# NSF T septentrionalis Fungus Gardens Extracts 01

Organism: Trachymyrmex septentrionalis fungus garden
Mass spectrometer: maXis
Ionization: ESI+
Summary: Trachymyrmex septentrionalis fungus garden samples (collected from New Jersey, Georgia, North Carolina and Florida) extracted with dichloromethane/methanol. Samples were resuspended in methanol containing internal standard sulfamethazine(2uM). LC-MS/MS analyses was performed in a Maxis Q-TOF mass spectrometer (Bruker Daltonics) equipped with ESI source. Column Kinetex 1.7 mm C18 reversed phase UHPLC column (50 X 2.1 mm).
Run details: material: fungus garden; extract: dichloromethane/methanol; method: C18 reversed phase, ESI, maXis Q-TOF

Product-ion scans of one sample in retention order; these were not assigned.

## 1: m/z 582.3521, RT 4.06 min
strong (>30%): 177.114 183.118 190.162 221.080 222.113 231.058 232.165 239.102 268.140 274.035 312.162 333.931 348.017 357.072 359.186 360.190 414.864 418.489 451.982 505.558 518.830 523.240 527.251 558.292 570.799 579.163 580.341 580.730

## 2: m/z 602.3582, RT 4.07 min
strong (>30%): 217.136 227.149 268.199 269.096 280.156 286.114 291.183 296.146 296.212 305.079 311.135 323.063 325.103 338.010 346.076 353.226 358.162 375.959 423.216 498.505 506.304 562.023 569.313 571.220 577.273 578.185 582.301 586.279

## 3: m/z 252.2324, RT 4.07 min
strong (>30%): 216.048
medium (5-30%): 171.095 176.058 178.161 181.072 189.098 191.127 194.122 197.054 215.031 217.049 218.044 219.041 234.105 239.084 244.097
weak (<5%): 239.044 250.126

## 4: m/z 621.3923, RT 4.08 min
strong (>30%): 177.110 185.098 199.124 211.186 221.138 222.139 267.177 296.133 301.138 310.040 314.050 336.194 339.133 344.145 346.159 362.983 369.199 369.923 377.973 441.114 451.667 471.371 510.526 520.671 564.209 588.354 589.228 590.367

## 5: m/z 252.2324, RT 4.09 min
strong (>30%): 178.077 216.045
medium (5-30%): 170.090 179.083 183.103 187.147 190.064 202.912 204.082 214.075 218.049 227.113 234.946 235.068 235.109 236.101 250.116

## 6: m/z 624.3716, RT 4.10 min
strong (>30%): 622.026
medium (5-30%): 208.948 221.144 245.115 263.109 264.098 305.134 309.194 332.824 336.849 383.067 401.098 409.135 412.078 436.045 439.214 463.143 470.162 479.255 501.103 510.227 518.955 549.245 558.006 575.511 607.313 613.275 621.403

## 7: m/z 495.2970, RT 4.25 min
strong (>30%): 193.096 206.076 220.146 226.094 232.062 239.172 241.173 247.097 250.057 251.174 275.005 284.068 299.150 307.033 316.129 343.109 344.145 347.085 351.145 371.017 381.046 395.902 402.143 439.333 493.302

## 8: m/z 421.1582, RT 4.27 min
strong (>30%): 225.091 270.059
medium (5-30%): 179.085 197.097 226.099 376.103
weak (<5%): 178.079 181.059 182.069 183.086 198.099 222.090 249.074 252.050 256.202 270.148 272.061 274.092 282.055 293.055 307.026 317.107 329.052 351.076 358.094 377.107 419.193 421.153

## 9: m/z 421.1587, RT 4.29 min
strong (>30%): 225.091 270.060
medium (5-30%): 197.096 210.069 226.096 243.104 252.050 282.059 376.101 377.107
weak (<5%): 179.088 181.065 182.144 198.101 213.092 229.052 256.047 257.059 270.150 271.060 358.098 360.178 364.104 382.108 398.248 405.306 419.209 421.160

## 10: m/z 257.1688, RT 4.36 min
strong (>30%): 257.166
medium (5-30%): 175.097 182.075 197.094 209.059 210.106 217.087 218.100 219.041 223.191 224.083 226.074 243.083 253.085

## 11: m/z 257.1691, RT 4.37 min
strong (>30%): 257.170
medium (5-30%): 167.038 168.067 175.093 197.062 203.137 209.098 209.118 217.085 218.097 221.103 222.148 223.066 224.088 225.006 225.092 232.111 239.100 242.092 252.182

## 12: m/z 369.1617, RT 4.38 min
strong (>30%): 270.059
medium (5-30%): 181.110 183.977 185.160 192.100 192.953 218.156 223.112 224.054 225.053 225.087 235.065 236.128 239.096 240.982 242.063 247.085 251.035 271.057 288.063 289.065 293.155 303.021 304.134 312.084 321.114 350.114 367.155

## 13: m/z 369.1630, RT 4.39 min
strong (>30%): 218.156 224.052 270.059 271.067 288.070
medium (5-30%): 195.069 196.088 196.135 199.101 199.149 205.095 214.071 232.980 238.045 242.068 242.974 253.005 254.054 269.133 277.184 280.134 288.190 289.014 303.181 306.217 318.042 335.176 356.275

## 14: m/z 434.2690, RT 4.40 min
strong (>30%): 296.195 395.267
medium (5-30%): 197.131 203.105 212.098 217.130 221.147 229.163 230.100 233.155 251.178 252.997 258.085 292.068 297.222 302.196 307.066 323.215 350.196 367.265 392.073 393.250 396.261 402.147 416.120 417.196 423.151 432.223

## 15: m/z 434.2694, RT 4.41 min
strong (>30%): 282.061 296.198 365.259 367.271 395.263 396.268 432.198
medium (5-30%): 167.081 172.066 185.999 192.108 197.128 207.077 215.071 274.085 276.108 279.160 294.197 345.148 348.230 359.265 360.106 376.222 393.247 394.258 405.135 406.254 431.191

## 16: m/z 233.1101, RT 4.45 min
strong (>30%): 233.110
medium (5-30%): 231.157
weak (<5%): 190.148 191.075 199.092 202.089 205.098 215.083 218.109 221.114 226.089 229.058

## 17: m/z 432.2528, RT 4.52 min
strong (>30%): 213.091 213.127 227.108 432.250
medium (5-30%): 172.121 187.073 191.155 214.093 219.174 220.183 225.094 226.091 235.136 237.166 243.125 258.126 262.117 297.049 309.135 319.194 321.010 325.159 331.088 365.220 377.126 378.698 395.273 425.073

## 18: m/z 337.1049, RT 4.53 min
strong (>30%): 219.170 220.173
medium (5-30%): 164.973 185.130 193.112 204.143 205.101 215.108 220.233 222.183 224.133 225.090 226.987 232.107 233.188 235.031 237.123 238.126 239.108 242.984 256.257 262.139 292.164 306.150 317.178 320.028 325.192 335.179

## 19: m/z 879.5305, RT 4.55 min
strong (>30%): 473.275
medium (5-30%): 308.196 407.262 474.279 475.281
weak (<5%): 197.129 209.131 309.198 342.183 379.271 408.267 504.328 572.342 720.450 879.539

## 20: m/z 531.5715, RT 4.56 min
strong (>30%): 529.343
medium (5-30%): 177.117 197.092 223.147 257.135 261.010 261.055 283.137 325.145 333.128 337.171 350.111 360.961 378.155 389.178 406.136 407.080 419.285 437.226 442.490 469.210 481.252 495.286 496.314 501.193 510.505 515.325 517.211

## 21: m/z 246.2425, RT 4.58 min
strong (>30%): 246.239
medium (5-30%): 165.068 167.096 169.107 181.177 184.074 189.119 192.065 205.102 219.119 227.099 228.236 230.096 232.108 234.062 243.065 244.123 244.214

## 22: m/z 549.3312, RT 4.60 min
strong (>30%): 547.346
medium (5-30%): 179.086 212.104 224.244 226.089 231.141 252.109 256.105 265.081 275.076 279.095 283.139 297.186 301.134 306.072 309.198 313.062 320.082 375.829 464.108 480.495 482.260 491.119 495.208 529.208 529.323 530.333 547.285

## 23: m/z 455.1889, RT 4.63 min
strong (>30%): 455.186
medium (5-30%): 189.000 196.012 209.099 210.093 219.121 234.145 279.009 309.088 339.214 354.063 365.209 452.308
weak (<5%): 211.064 212.028 213.169 219.004 241.168 245.114 256.978 307.103 334.235 372.224 379.194 384.961 435.231 436.208 447.028

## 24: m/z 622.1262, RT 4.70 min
strong (>30%): 187.079 196.139 210.109 227.087 232.131 269.127 287.138 305.155 327.203 331.077 335.166 385.037 419.217 428.497 450.738 451.243 463.252 472.199 481.178 481.244 497.210 508.075 523.289 545.249 583.209 587.786 604.737 619.340

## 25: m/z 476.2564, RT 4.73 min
strong (>30%): 315.142 476.256
medium (5-30%): 183.099 316.143
weak (<5%): 169.097 197.095 201.107 231.085 245.132 253.121 254.061 274.163 313.129 317.148 323.163 358.183 361.168 392.117 400.207 411.151 422.184 427.198 473.290 474.275

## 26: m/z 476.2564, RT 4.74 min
strong (>30%): 315.141 476.257
medium (5-30%): 183.101 201.110 316.145
weak (<5%): 188.070 193.102 195.083 196.086 198.064 211.042 233.100 237.141 239.099 272.173 282.060 286.023 288.062 307.134 315.190 315.261 361.214 373.209 383.238 431.174 444.178 451.750 463.159

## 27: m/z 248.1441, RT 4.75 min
strong (>30%): 170.099 232.110 248.146
medium (5-30%): 170.057 171.095 177.127 187.056 193.093 203.015 204.095 207.090 215.035 215.089 216.087 217.092 218.097 228.093 233.127 234.120 243.063 246.125 246.254

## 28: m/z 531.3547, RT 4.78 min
strong (>30%): 235.120 531.355
medium (5-30%): 236.123 513.354 529.337
weak (<5%): 170.114 177.098 197.080 207.125 209.117 235.176 240.869 244.780 250.149 286.063 303.165 305.238 328.126 379.293 406.307 407.307 458.122 491.227 503.354 514.352 529.193 529.239 529.286

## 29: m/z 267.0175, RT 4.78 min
strong (>30%): 189.000
medium (5-30%): 178.079 179.008 182.111 187.996 190.001 190.022 191.004 191.085 192.009 193.075 205.101 211.111 215.084 219.115 222.122 232.084 233.089 234.994 243.051 257.212
weak (<5%): 192.100 214.997 247.073

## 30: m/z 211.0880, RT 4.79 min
strong (>30%): 169.075 193.076 211.087
medium (5-30%): 167.060 170.077 170.131 182.977 192.069 194.079 201.063
weak (<5%): 192.927 193.130 193.183

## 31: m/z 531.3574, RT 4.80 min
strong (>30%): 235.120 531.357
medium (5-30%): 513.348 529.337
weak (<5%): 206.123 207.126 236.129 406.308 459.348 495.332 503.365 513.284 514.354 529.278 529.380

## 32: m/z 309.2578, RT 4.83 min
strong (>30%): 182.157 210.148
medium (5-30%): 183.120 183.163 191.000 193.113 198.147 201.129 202.958 203.956 207.109 209.092 209.169 209.195 211.081 211.154 212.161 213.082 214.953 215.084 216.043 216.092 234.966 235.078 266.194 280.969 290.212 294.234

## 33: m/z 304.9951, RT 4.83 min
strong (>30%): 189.000 190.994 201.965 210.958 211.967 212.960
medium (5-30%): 164.994 165.070 173.993 186.964 189.055 191.084 192.999 194.004 196.039 198.960 198.991 199.976 200.980 209.976 218.166 221.998 223.989 227.949 227.971 229.967 243.175 258.169

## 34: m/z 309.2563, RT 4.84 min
strong (>30%): 182.156 210.151 211.113
medium (5-30%): 185.134 188.143 194.978 206.009 207.117 211.157 213.127 217.123 218.871 219.117 219.895 220.022 221.069 226.071 231.083 232.130 238.168 245.104 246.095 261.116 262.175 264.154 269.080 276.075 307.089

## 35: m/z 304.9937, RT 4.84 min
strong (>30%): 187.112 189.000 190.995 192.994 212.958 213.971
medium (5-30%): 171.118 173.974 183.977 192.093 197.985 199.965 199.999 201.966 205.101 210.959 211.007 211.113 214.958 215.957 220.085 225.113 227.969 233.995 245.160 267.014 288.085 288.232

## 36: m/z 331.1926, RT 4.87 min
strong (>30%): 203.109
medium (5-30%): 171.077 185.092 188.084 203.022 204.113 209.134 215.106 216.110 227.143 229.122 253.162 267.089 267.171 268.091 273.149 285.104 286.196 303.113 314.190 331.192
weak (<5%): 189.093 229.153 230.129 268.192 282.168 285.179 287.145

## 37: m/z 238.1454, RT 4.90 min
strong (>30%): 178.124
medium (5-30%): 179.127 238.145
weak (<5%): 178.076 180.080 180.127 185.099 191.085 209.106 212.106

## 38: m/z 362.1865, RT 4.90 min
strong (>30%): 185.019 203.026 221.035 285.101
medium (5-30%): 181.098 193.107 195.115 202.092 204.022 207.079 216.091 223.151 231.204 232.046 247.020 247.136 248.116 255.126 258.947 259.087 276.140 286.101 303.113 325.063 327.190 347.206 351.146 360.202

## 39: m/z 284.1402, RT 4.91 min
strong (>30%): 224.121 252.114 253.123
medium (5-30%): 190.078 199.130 203.088 204.094 223.088 225.121 226.131 237.161 247.074 254.129 284.141
weak (<5%): 201.133 203.167 218.072 226.087 226.165 230.007 231.051 248.081 255.131 264.234 266.025 266.095 266.992 267.135

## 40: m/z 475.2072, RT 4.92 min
strong (>30%): 225.092 251.126 270.059 376.102
medium (5-30%): 219.077 221.151 226.095 234.110 244.118 252.057 258.984 260.106 271.062 282.065 283.062 284.136 303.160 325.081 333.107 338.206 349.391 352.208 358.158 376.168 381.698 389.130 456.299 475.203

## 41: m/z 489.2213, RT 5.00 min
strong (>30%): 210.102 211.111 213.092 215.146 225.089 270.057 307.115 329.157 376.101 378.132 392.329 402.252 429.203 487.239 489.219
medium (5-30%): 185.046 197.096 201.079 210.127 217.158 253.122 259.111 264.113 285.183 286.136 341.193 343.194 390.155

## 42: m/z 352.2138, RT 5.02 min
strong (>30%): 177.128 194.102 195.140 203.005 205.124 216.097 220.187 224.277 225.133 240.158 243.118 244.168 254.018 287.204 290.139 293.010 306.205 316.063 317.138 319.087
medium (5-30%): 166.048 185.136 223.156 231.081 237.128 252.017 296.233 318.073

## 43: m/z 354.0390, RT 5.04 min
strong (>30%): 316.065 352.040 354.039
medium (5-30%): 317.073 318.065 319.070
weak (<5%): 281.095 282.103 308.071 352.173

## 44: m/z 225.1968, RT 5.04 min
strong (>30%): 225.197
medium (5-30%): 177.141 192.098 195.080 195.110 200.065 210.014 223.093

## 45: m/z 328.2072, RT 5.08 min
strong (>30%): 244.111 245.115 246.129
medium (5-30%): 191.124 192.081 199.154 212.101 215.079 218.091 220.996 226.113 243.100 244.148 245.004 246.089 247.125 248.135 249.129 270.138 273.085 288.192 291.005 291.102 303.156 311.137 311.218 312.223 326.187

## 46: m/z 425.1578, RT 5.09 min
strong (>30%): 425.164
medium (5-30%): 175.013 178.145 180.095 207.078 215.139 216.124 248.132 258.114 272.212 275.176 281.243 289.098 314.210 320.071 326.167 328.222 343.084 352.007 359.225 363.970 366.241 371.073 391.059 409.181 420.271 423.179 423.223

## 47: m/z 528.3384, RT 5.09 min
strong (>30%): 235.120
medium (5-30%): 265.100 280.117 462.298 513.340
weak (<5%): 172.959 185.116 196.066 216.138 227.040 228.116 230.109 231.111 236.120 265.138 277.149 282.921 289.092 297.065 303.146 309.157 315.120 332.225 333.200 351.134 384.132 398.278 406.309

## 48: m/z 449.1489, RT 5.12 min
strong (>30%): 337.025 393.092
medium (5-30%): 190.065 193.100 203.099 205.100 225.089 232.901 236.005 260.990 278.998 292.221 292.254 338.025 339.021 355.048 358.226 371.101 377.171 393.366 394.098 403.265
weak (<5%): 173.101 203.141 246.995 277.119 338.063 358.141

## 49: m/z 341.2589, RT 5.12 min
strong (>30%): 260.108 341.258
medium (5-30%): 169.172 213.091 217.086 242.152 243.161 259.182 261.109 290.095 302.213 303.012
weak (<5%): 181.102 187.148 215.141 219.124 251.232 259.104 261.013 263.161 268.170 279.254 281.188 283.160 287.052 303.081 323.157 339.160

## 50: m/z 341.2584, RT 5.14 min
strong (>30%): 260.108 341.262
medium (5-30%): 187.115 191.104 199.065 200.135 204.136 213.094 217.086 218.021 218.070 225.125 227.091 242.159 243.086 246.153 249.155 258.193 259.179 262.070 262.133 273.138 281.192 290.174 303.240 305.195 320.203 339.150

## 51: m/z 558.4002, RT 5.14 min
strong (>30%): 235.118 558.400
medium (5-30%): 205.104 262.095 265.086 283.163 299.700 384.162 485.389 513.349 529.338 529.386 539.365 541.136
weak (<5%): 236.119 237.122 295.153 295.711 317.163 323.146 326.108 347.086 353.211 481.989 511.341 542.095 555.224 555.286
